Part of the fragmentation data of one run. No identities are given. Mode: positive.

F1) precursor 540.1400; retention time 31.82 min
# Peak m/z  Int.
283.0903  14
297.2054  4
406.8741  5
419.1595  4
449.4824  5
459.4586  12
463.9413  5
477.4142  40
479.3762  25
480.2109  6
481.1643  4
482.3837  8
495.2531  55
507.0877  39
521.7191  17
522.5383  58
523.1843  100
524.0084  6

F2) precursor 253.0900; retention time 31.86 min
# Peak m/z  Int.
123.1516  4
129.0739  4
137.0992  9
141.0672  7
151.0541  8
169.1288  5
177.0695  5
193.0686  11
193.9435  3
194.9869  47
197.1182  9
207.2336  16
211.0027  81
217.2030  27
225.0945  5
234.1760  3
235.1716  100
236.1782  9

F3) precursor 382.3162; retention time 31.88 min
# Peak m/z  Int.
103.0242  100
119.0992  2
175.0436  49
196.2393  2
220.1059  2
252.2728  2
278.1693  2
284.1971  3
307.9729  1
322.2260  5
324.2695  2
326.8224  2
336.3791  2
337.2032  27
339.3845  2
346.3508  3
364.2648  18
365.2765  5

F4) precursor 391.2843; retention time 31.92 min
# Peak m/z  Int.
113.0670  34
148.9634  100
166.9491  18
233.1733  2
247.1543  1
261.0279  25
275.2532  1
277.8615  1
279.1050  91
279.9161  1
289.1715  3
346.2718  2
373.3194  6
374.3658  1

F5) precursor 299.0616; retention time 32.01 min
# Peak m/z  Int.
95.0849  100
109.8534  56
126.9251  60
136.1643  57
159.1780  56
166.1716  65
191.8826  65
249.0392  79
275.2404  62
281.1523  69

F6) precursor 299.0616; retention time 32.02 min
# Peak m/z  Int.
113.1160  14
185.1213  6
199.0143  27
211.2118  6
215.1715  8
217.1229  9
239.1411  20
240.1643  9
243.0963  7
253.2888  22
254.1257  10
255.1857  12
257.2242  10
263.2081  27
264.0928  11
281.1049  100
282.0898  12
283.0410  54

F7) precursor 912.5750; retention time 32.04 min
# Peak m/z  Int.
91.0544  4
93.0699  3
105.0697  3
119.0855  3
124.9375  4
131.0853  3
133.1012  3
145.1008  2
176.9923  6
373.2108  5
374.2159  3
385.2733  46
509.2029  100
510.2064  64
527.2139  37
528.2172  24
583.2399  3
584.2441  3

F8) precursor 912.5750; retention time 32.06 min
# Peak m/z  Int.
385.2312  100
386.0561  2
509.2007  21
510.1867  11
511.2693  1
528.3026  3
695.5256  2
831.5344  4
849.5745  5
867.4919  9
894.5509  3

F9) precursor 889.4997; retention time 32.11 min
# Peak m/z  Int.
361.2796  2
385.2354  3
386.2139  2
407.2343  10
487.2244  3
505.2167  100
505.8241  4
871.4988  13

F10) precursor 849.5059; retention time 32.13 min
# Peak m/z  Int.
269.3366  8
293.2089  13
307.2287  5
311.2310  17
383.3455  5
385.2821  100
387.3748  8
465.2728  13
521.3781  7
552.2595  7
576.6285  5
621.5931  6
677.5474  6
695.6465  23
757.5875  12
775.5198  21
831.5840  92
832.6393  7

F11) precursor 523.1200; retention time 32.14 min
# Peak m/z  Int.
223.0390  25
224.0127  7
225.0383  20
281.0505  43
282.0162  21
282.9732  48
297.0407  15
299.0139  32
300.0532  9
301.0510  24
459.4052  21
460.3951  11
463.2674  11
477.4791  15
478.2551  13
504.5062  45
505.2843  100
507.1835  8

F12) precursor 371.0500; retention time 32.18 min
# Peak m/z  Int.
116.9680  14
118.9836  2
159.0147  3
161.0304  2
192.8974  2
195.0358  100
252.9547  2
268.9496  8
295.0017  2
310.9968  11
329.0073  11
353.0436  4
355.0698  1
371.0545  6

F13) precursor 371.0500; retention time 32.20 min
# Peak m/z  Int.
128.9528  15
146.9796  11
194.9312  22
203.0221  2
237.0809  2
241.1498  17
259.0822  48
269.0018  4
294.8596  10
311.0507  12
312.2074  2
325.2553  3
326.2744  3
328.9539  100
352.3646  2
353.0477  20
353.9877  2
355.0619  44

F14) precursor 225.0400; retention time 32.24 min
# Peak m/z  Int.
123.0813  5
141.1601  2
147.0930  2
149.1746  1
155.1345  2
165.1218  7
165.8452  2
167.1806  1
171.1249  1
180.1744  5
183.1287  20
189.2048  13
197.1617  5
207.1460  63
208.1148  7
209.0262  100
210.0343  3
211.0958  3

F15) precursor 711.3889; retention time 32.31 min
# Peak m/z  Int.
393.1117  21
425.4813  16
525.4232  16
526.4706  26
540.8938  17
579.0850  16
587.5553  31
592.5458  20
594.2791  16
613.6741  19
648.5609  32
650.0236  20
651.3202  26
653.4250  82
666.2454  30
676.6373  19
693.5878  100
694.5062  17

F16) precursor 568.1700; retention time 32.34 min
# Peak m/z  Int.
185.2048  11
217.1673  15
263.1732  10
278.2802  10
281.1380  12
355.2404  11
371.1767  15
427.4599  12
470.3764  13
505.5511  49
519.1528  44
523.2608  100
523.9970  17
526.4165  10
533.3562  19
549.9398  48
550.6760  14
558.4785  16

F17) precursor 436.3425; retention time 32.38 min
# Peak m/z  Int.
98.9842  41
100.1121  100
107.9639  6
127.8478  5
133.0010  6
149.0230  71
167.0334  9
174.8000  5
210.9517  6
251.0464  14
252.0755  5
325.8685  6
360.2789  6

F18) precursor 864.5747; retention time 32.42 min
# Peak m/z  Int.
337.2570  100
338.0106  3
385.2704  99
386.1721  3
461.2358  4
462.3277  4
480.3480  3
509.2021  11
510.2603  12
511.1897  2
528.4412  4
647.6636  4
679.5768  10
777.5751  2
783.6158  1
801.5776  7
819.5757  16
846.5508  7

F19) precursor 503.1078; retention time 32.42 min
# Peak m/z  Int.
100.1116  3
123.0823  2
147.0658  8
149.0448  100
156.1375  3
167.0552  20
221.0843  16
236.0915  9
239.0945  12
281.0509  74
298.8987  2
299.0616  91
326.9649  15
341.0163  10
344.9761  51
359.0281  17
367.1946  2
415.0367  28

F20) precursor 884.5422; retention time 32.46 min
# Peak m/z  Int.
94.0374  6
100.1113  6
171.8997  6
181.8141  5
184.0735  30
190.1526  6
205.0019  6
253.1683  6
274.2378  7
404.1971  6
479.8741  7
513.2346  12
523.2149  6
626.7723  6
689.4483  6
705.1019  7
797.5039  100

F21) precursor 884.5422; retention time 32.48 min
# Peak m/z  Int.
345.3387  3
481.1348  4
505.5144  3
673.5808  3
699.5790  11
744.5326  4
786.6825  3
797.5588  100
798.6477  3
808.6716  3
810.4255  4
824.5426  4
825.5944  4
826.6123  3
848.6163  4
849.4211  3
866.4731  23
867.4056  9

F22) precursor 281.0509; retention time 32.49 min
# Peak m/z  Int.
85.1204  3
104.9320  5
139.1134  4
153.1474  6
169.0809  5
181.1689  3
183.0845  3
205.1344  4
207.1889  6
221.1624  18
223.2710  7
235.1525  10
237.1583  4
239.1670  7
244.0327  3
245.2175  19
263.1809  100
264.2382  5

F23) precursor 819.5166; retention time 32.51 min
# Peak m/z  Int.
124.8591  4
124.9998  6
133.0992  5
183.1033  5
184.0732  100
185.0769  11
293.2268  10
295.2558  4
311.2383  13
337.2734  72
385.2741  21
396.8983  5
432.3828  5
571.2468  5
634.5901  6
647.5013  11
766.7695  5
819.5113  16

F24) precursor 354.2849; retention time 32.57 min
# Peak m/z  Int.
103.0378  100
175.0346  66
222.1447  1
266.9452  18
309.1069  6
336.1438  9
337.1639  33
339.0536  1

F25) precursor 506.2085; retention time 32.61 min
# Peak m/z  Int.
141.0515  9
155.1102  23
281.0735  13
282.0448  17
283.0191  18
284.0899  20
371.1178  50
407.3131  22
408.3264  47
418.0726  11
425.4160  11
443.3614  20
460.3988  14
461.3151  100
470.3517  9
487.4188  50
488.3845  73
489.8383  51

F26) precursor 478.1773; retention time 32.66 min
# Peak m/z  Int.
95.0851  43
97.0640  38
100.1125  100
101.0605  57
113.0595  43
123.0795  44
181.9674  33
189.9761  34
202.1445  31
218.8474  32
261.2162  35
344.9856  30
419.2581  47
449.7471  32
469.3615  31

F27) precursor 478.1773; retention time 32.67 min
# Peak m/z  Int.
109.1470  12
123.1376  9
141.1362  17
237.0941  51
341.3351  9
371.1846  46
381.3347  17
397.3803  12
415.2939  37
418.4253  13
419.4051  17
429.2728  10
432.6869  17
433.4610  100
436.7210  11
459.5151  18
460.4108  95
461.2475  21

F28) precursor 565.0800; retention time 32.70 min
# Peak m/z  Int.
194.9836  4
371.0417  100
371.8572  3
379.3204  3
451.3426  3
465.3110  2
476.2566  3
477.1550  9
483.1905  3
491.3646  7
501.5029  3
504.5287  5
505.4457  5
520.3732  4
529.1548  4
546.5932  15
547.4687  34
548.7732  12

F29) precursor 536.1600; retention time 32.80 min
# Peak m/z  Int.
100.1123  1
147.0656  4
149.0447  49
167.0553  10
221.0840  12
223.0632  11
225.0423  3
239.0949  6
281.0510  85
297.0812  3
299.0616  100
326.9647  5
341.0172  10
344.9761  13
355.0714  2
359.0280  16
415.0363  61
503.1070  10

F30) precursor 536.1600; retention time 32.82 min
# Peak m/z  Int.
281.0521  22
429.2119  1
473.4759  1
491.4438  1
503.1266  35
503.8343  2
517.7864  3
519.1466  100

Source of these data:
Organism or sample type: Mus musculus
Acquired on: LTQ Orbitrap Velos
Study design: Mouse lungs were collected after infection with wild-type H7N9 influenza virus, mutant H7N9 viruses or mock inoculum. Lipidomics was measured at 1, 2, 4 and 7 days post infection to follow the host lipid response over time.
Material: lung
Method: lipidomics LC-MS/MS positive mode, LTQ Orbitrap Velos
Time: 7 days
Dataset: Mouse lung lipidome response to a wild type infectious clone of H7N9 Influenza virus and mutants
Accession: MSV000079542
